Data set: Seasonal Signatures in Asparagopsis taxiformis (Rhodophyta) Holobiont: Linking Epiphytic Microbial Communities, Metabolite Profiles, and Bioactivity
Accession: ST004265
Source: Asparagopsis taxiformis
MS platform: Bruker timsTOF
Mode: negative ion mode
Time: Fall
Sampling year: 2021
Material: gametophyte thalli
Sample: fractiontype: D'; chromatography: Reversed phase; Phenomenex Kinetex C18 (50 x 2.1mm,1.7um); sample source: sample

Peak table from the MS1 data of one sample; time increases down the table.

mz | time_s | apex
387.293 | 527 | 3.0e3
127.002 | 527 | 1.4e3
116.972 | 527 | 1.3e3
481.332 | 528 | 5.9e3
547.110 | 528 | 5.4e3
523.065 | 528 | 5.3e3
341.270 | 528 | 4.5e3
319.228 | 528 | 3.1e3
660.876 | 528 | 2.9e3
154.947 | 528 | 1.7e3
428.338 | 530 | 4.3e3
658.879 | 530 | 4.1e3
350.307 | 530 | 3.0e3
656.881 | 530 | 3.0e3
618.906 | 530 | 2.9e3
626.898 | 530 | 2.6e3
534.302 | 531 | 5.4e3
467.232 | 531 | 4.9e3
230.831 | 531 | 2.3e3
662.874 | 531 | 1.2e3
672.293 | 533 | 2.7e3
476.275 | 533 | 1.5e3
649.297 | 534 | 5.3e3
461.153 | 534 | 4.4e3
119.035 | 534 | 4.2e3
658.277 | 534 | 2.8e3
226.835 | 534 | 2.1e3
172.958 | 534 | 2.0e3
429.339 | 534 | 2.0e3
186.926 | 534 | 1.8e3
240.908 | 534 | 1.6e3
477.145 | 536 | 5.6e3
497.130 | 536 | 5.5e3
301.238 | 536 | 2.8e3
499.127 | 536 | 2.4e3
353.215 | 536 | 2.3e3
443.142 | 536 | 1.7e3
646.766 | 536 | 1.6e3
648.763 | 536 | 1.6e3
702.329 | 536 | 1.3e3
256.566 | 537 | 6.9e3
256.528 | 537 | 6.7e3
897.812 | 537 | 6.0e3
447.236 | 537 | 5.6e3
256.788 | 537 | 5.6e3
237.916 | 537 | 5.5e3
256.808 | 537 | 5.1e3
122.970 | 537 | 4.7e3
495.317 | 537 | 4.2e3
351.221 | 537 | 3.9e3
411.170 | 537 | 2.9e3
178.945 | 537 | 2.8e3
355.322 | 537 | 2.4e3
373.203 | 537 | 2.4e3
603.188 | 537 | 2.3e3
425.185 | 537 | 2.2e3
523.216 | 537 | 2.2e3
314.894 | 537 | 1.8e3
403.289 | 537 | 1.7e3
353.184 | 537 | 1.7e3
521.219 | 537 | 1.5e3
794.804 | 537 | 1.3e3
355.212 | 539 | 7.0e3
525.211 | 539 | 3.8e3
176.949 | 539 | 2.8e3
762.882 | 539 | 2.3e3
760.883 | 539 | 2.1e3
549.201 | 539 | 1.9e3
605.186 | 539 | 1.8e3
238.754 | 539 | 1.7e3
688.314 | 539 | 1.7e3
174.954 | 539 | 1.6e3
236.106 | 539 | 1.4e3
239.912 | 539 | 1.3e3
666.302 | 539 | 1.2e3
734.981 | 541 | 2.0e3
766.904 | 541 | 1.8e3
680.619 | 541 | 1.5e3
136.878 | 543 | 1.6e3
598.902 | 545 | 3.1e3
768.899 | 545 | 1.4e3
141.017 | 545 | 1.3e3
455.316 | 547 | 4.4e3
840.795 | 547 | 2.5e3
842.793 | 547 | 2.3e3
730.923 | 547 | 2.1e3
732.922 | 547 | 2.0e3
876.768 | 547 | 1.7e3
339.236 | 547 | 1.3e3
477.358 | 549 | 4.9e3
624.917 | 549 | 4.5e3
626.915 | 549 | 3.7e3
812.873 | 550 | 1.5e3
434.246 | 552 | 6.7e3
468.226 | 552 | 6.1e3
573.229 | 552 | 2.5e3
497.043 | 552 | 2.2e3
559.213 | 552 | 1.8e3
365.218 | 552 | 1.5e3
776.899 | 552 | 1.4e3
473.220 | 552 | 1.1e3
499.042 | 554 | 5.4e3
481.055 | 554 | 5.0e3
778.810 | 554 | 4.3e3
501.040 | 554 | 3.9e3
814.786 | 554 | 3.5e3
776.812 | 554 | 2.8e3
816.784 | 554 | 2.5e3
780.810 | 554 | 2.4e3
447.134 | 556 | 6.6e3
436.302 | 556 | 6.1e3
527.207 | 556 | 2.2e3
316.890 | 556 | 1.4e3
376.856 | 556 | 1.1e3
314.894 | 558 | 1.8e3
461.068 | 558 | 1.6e3
463.066 | 560 | 3.3e3
355.249 | 560 | 3.2e3
465.065 | 560 | 2.0e3
470.289 | 560 | 1.2e3
457.332 | 562 | 4.4e3
411.257 | 562 | 3.3e3
307.264 | 562 | 3.1e3
491.229 | 562 | 1.4e3
457.296 | 564 | 2.5e3
299.027 | 564 | 2.2e3
794.823 | 565 | 7.1e3
830.800 | 565 | 6.7e3
826.805 | 565 | 5.9e3
559.128 | 565 | 5.3e3
563.124 | 565 | 4.3e3
838.829 | 565 | 4.1e3
494.349 | 565 | 2.7e3
282.281 | 565 | 1.8e3
743.641 | 567 | 2.2e3
448.238 | 567 | 1.6e3
127.001 | 567 | 1.5e3
239.060 | 569 | 6.0e3
532.364 | 569 | 2.5e3
652.286 | 569 | 2.0e3
186.926 | 571 | 3.0e3
415.325 | 573 | 6.1e3
399.293 | 573 | 2.8e3
720.294 | 573 | 2.4e3
328.286 | 573 | 1.7e3
164.920 | 577 | 1.2e3
477.358 | 579 | 2.8e3
653.429 | 579 | 1.8e3
511.437 | 581 | 5.0e3
625.559 | 581 | 3.7e3
626.562 | 581 | 2.5e3
504.375 | 581 | 2.4e3
518.390 | 581 | 1.5e3
556.301 | 582 | 5.5e3
678.277 | 582 | 2.9e3
508.072 | 582 | 2.5e3
536.294 | 582 | 2.2e3
510.069 | 582 | 2.1e3
237.098 | 582 | 1.6e3
223.028 | 584 | 5.7e3
680.317 | 584 | 4.6e3
332.296 | 584 | 3.7e3
666.302 | 584 | 3.3e3
563.248 | 584 | 2.3e3
305.003 | 584 | 2.1e3
457.259 | 584 | 1.6e3
456.270 | 584 | 1.5e3
493.389 | 586 | 6.6e3
496.282 | 586 | 5.9e3
405.036 | 586 | 4.6e3
391.021 | 586 | 4.2e3
345.015 | 586 | 2.0e3
294.179 | 586 | 1.2e3
556.057 | 588 | 4.1e3
228.833 | 588 | 3.9e3
488.256 | 588 | 3.9e3
612.271 | 588 | 3.3e3
435.297 | 588 | 2.2e3
421.281 | 588 | 2.0e3
648.248 | 588 | 1.9e3
448.240 | 588 | 1.8e3
653.247 | 590 | 4.8e3
230.831 | 590 | 2.0e3
681.294 | 592 | 5.9e3
565.245 | 592 | 1.3e3
283.769 | 594 | 6.1e3
341.223 | 594 | 4.8e3
351.251 | 594 | 4.1e3
523.347 | 594 | 4.0e3
283.875 | 594 | 3.5e3
383.244 | 594 | 2.7e3
691.537 | 594 | 2.7e3
471.273 | 594 | 1.9e3
401.309 | 596 | 2.2e3
633.285 | 596 | 1.3e3
733.367 | 597 | 6.5e3
505.389 | 597 | 2.6e3
476.338 | 599 | 2.2e3
463.343 | 601 | 3.7e3
469.114 | 601 | 3.5e3
505.091 | 601 | 3.5e3
495.369 | 601 | 3.0e3
720.319 | 601 | 1.7e3
383.316 | 603 | 1.6e3
332.288 | 603 | 1.5e3
733.433 | 603 | 1.3e3
818.307 | 605 | 2.6e3
489.381 | 605 | 1.5e3
702.304 | 605 | 1.4e3
313.079 | 607 | 5.9e3
977.640 | 607 | 5.2e3
239.060 | 607 | 3.3e3
555.267 | 607 | 3.0e3
963.624 | 607 | 2.8e3
626.271 | 607 | 2.4e3
720.294 | 609 | 5.5e3
953.595 | 609 | 5.3e3
832.322 | 609 | 4.9e3
328.286 | 609 | 4.1e3
165.041 | 609 | 3.0e3
663.452 | 609 | 2.5e3
653.425 | 609 | 2.0e3
734.308 | 609 | 1.9e3
664.490 | 611 | 3.2e3
653.535 | 611 | 1.5e3
442.265 | 613 | 3.0e3
393.374 | 613 | 1.9e3
138.940 | 614 | 6.5e3
465.308 | 614 | 4.9e3
461.359 | 614 | 1.4e3
406.288 | 616 | 3.5e3
119.035 | 616 | 2.4e3
669.320 | 616 | 2.0e3
507.369 | 618 | 5.8e3
405.037 | 618 | 2.1e3
708.405 | 618 | 1.3e3
641.306 | 618 | 1.0e3
229.051 | 620 | 5.5e3
497.327 | 620 | 4.4e3
697.406 | 620 | 3.8e3
419.318 | 620 | 2.9e3
391.021 | 620 | 2.3e3
556.268 | 620 | 1.6e3
407.352 | 622 | 4.1e3
722.422 | 622 | 2.2e3
135.895 | 622 | 1.2e3
586.531 | 622 | 1.2e3
663.487 | 624 | 6.4e3
637.432 | 624 | 5.5e3
443.354 | 624 | 3.5e3
655.423 | 624 | 3.4e3
751.484 | 624 | 2.0e3
526.311 | 624 | 1.2e3
627.575 | 626 | 3.2e3
737.401 | 626 | 2.1e3
727.442 | 626 | 2.0e3
171.103 | 626 | 1.6e3
916.602 | 626 | 1.4e3
633.287 | 626 | 1.2e3
663.365 | 628 | 5.4e3
769.485 | 628 | 2.9e3
367.262 | 628 | 2.5e3
377.295 | 630 | 7.0e3
427.325 | 630 | 3.3e3
239.060 | 630 | 1.5e3
682.334 | 631 | 6.4e3
761.543 | 631 | 5.3e3
182.989 | 631 | 4.4e3
737.497 | 631 | 3.8e3
747.528 | 631 | 3.3e3
662.327 | 631 | 1.9e3
468.234 | 631 | 1.6e3
609.593 | 631 | 1.5e3
294.180 | 631 | 1.4e3
784.453 | 633 | 6.6e3
669.411 | 633 | 4.4e3
419.352 | 633 | 2.6e3
621.481 | 633 | 2.5e3
688.495 | 633 | 2.4e3
736.289 | 633 | 2.2e3
347.298 | 633 | 2.0e3
607.457 | 633 | 2.0e3
345.283 | 633 | 2.0e3
469.229 | 633 | 1.9e3
582.359 | 633 | 1.8e3
344.281 | 633 | 1.8e3
689.498 | 633 | 1.8e3
679.397 | 635 | 2.7e3
236.105 | 635 | 1.3e3
332.289 | 637 | 2.8e3
710.265 | 637 | 2.7e3
199.170 | 637 | 1.9e3
874.518 | 637 | 1.5e3
100.990 | 637 | 1.3e3
326.270 | 639 | 6.8e3
734.309 | 639 | 4.0e3
328.286 | 639 | 3.1e3
282.280 | 639 | 2.3e3
605.446 | 639 | 2.2e3
487.365 | 639 | 1.7e3
702.307 | 639 | 1.7e3
353.343 | 639 | 1.6e3
695.428 | 641 | 5.5e3
746.345 | 641 | 3.9e3
523.392 | 641 | 3.0e3
732.330 | 641 | 2.6e3
736.437 | 641 | 2.3e3
582.401 | 641 | 2.1e3
549.422 | 641 | 2.1e3
339.236 | 641 | 1.8e3
605.478 | 641 | 1.7e3
751.537 | 641 | 1.5e3
129.056 | 641 | 1.4e3
339.201 | 641 | 1.3e3
680.619 | 643 | 7.0e3
536.353 | 643 | 4.0e3
732.295 | 643 | 3.7e3
531.372 | 643 | 2.7e3
665.489 | 643 | 2.0e3
365.284 | 643 | 1.9e3
410.265 | 643 | 1.8e3
275.055 | 643 | 1.7e3
163.043 | 643 | 1.6e3
702.394 | 643 | 1.6e3
629.368 | 643 | 1.6e3
702.818 | 643 | 1.5e3
695.473 | 643 | 1.5e3
597.368 | 645 | 5.8e3
419.151 | 645 | 5.7e3
221.067 | 645 | 5.0e3
515.281 | 645 | 4.3e3
534.303 | 645 | 3.9e3
726.625 | 645 | 3.8e3
740.640 | 645 | 3.5e3
845.636 | 645 | 3.3e3
711.422 | 645 | 3.2e3
709.407 | 645 | 3.2e3
502.419 | 645 | 2.2e3
555.310 | 645 | 2.1e3
553.312 | 645 | 2.0e3
762.576 | 645 | 1.9e3
733.434 | 645 | 1.8e3
659.379 | 645 | 1.7e3
691.521 | 645 | 1.6e3
753.547 | 645 | 1.6e3
703.187 | 645 | 1.4e3
705.172 | 645 | 1.4e3
174.077 | 645 | 1.4e3
702.965 | 645 | 1.3e3
631.289 | 645 | 1.3e3
702.991 | 645 | 1.3e3
578.269 | 647 | 6.4e3
1211.753 | 647 | 5.8e3
719.550 | 647 | 5.0e3
537.395 | 647 | 4.7e3
495.323 | 647 | 4.4e3
481.304 | 647 | 4.2e3
737.470 | 647 | 3.2e3
718.897 | 647 | 2.4e3
718.980 | 647 | 2.3e3
655.398 | 647 | 2.2e3
719.676 | 647 | 2.2e3
719.031 | 647 | 2.1e3
718.962 | 647 | 2.1e3
755.424 | 647 | 2.1e3
719.713 | 647 | 2.0e3
657.458 | 647 | 2.0e3
718.662 | 647 | 1.9e3
719.849 | 647 | 1.8e3
527.447 | 647 | 1.8e3
720.022 | 647 | 1.8e3
357.247 | 647 | 1.7e3
756.530 | 647 | 1.7e3
256.846 | 647 | 1.6e3
657.334 | 647 | 1.6e3
359.263 | 647 | 1.5e3
339.327 | 647 | 1.5e3
702.887 | 647 | 1.5e3
549.383 | 648 | 6.6e3
718.594 | 648 | 6.0e3
638.288 | 648 | 5.4e3
561.438 | 648 | 4.6e3
154.947 | 648 | 4.1e3
779.516 | 648 | 2.9e3
661.579 | 648 | 2.8e3
659.294 | 648 | 2.8e3
611.383 | 648 | 2.8e3
719.066 | 648 | 2.4e3
718.864 | 648 | 1.9e3
719.453 | 648 | 1.9e3
669.604 | 648 | 1.9e3
749.542 | 648 | 1.7e3
480.307 | 648 | 1.6e3
821.545 | 648 | 1.6e3
625.399 | 648 | 1.5e3
232.925 | 650 | 4.2e3
539.326 | 650 | 3.8e3
717.574 | 650 | 3.2e3
383.175 | 650 | 3.1e3
761.572 | 650 | 2.9e3
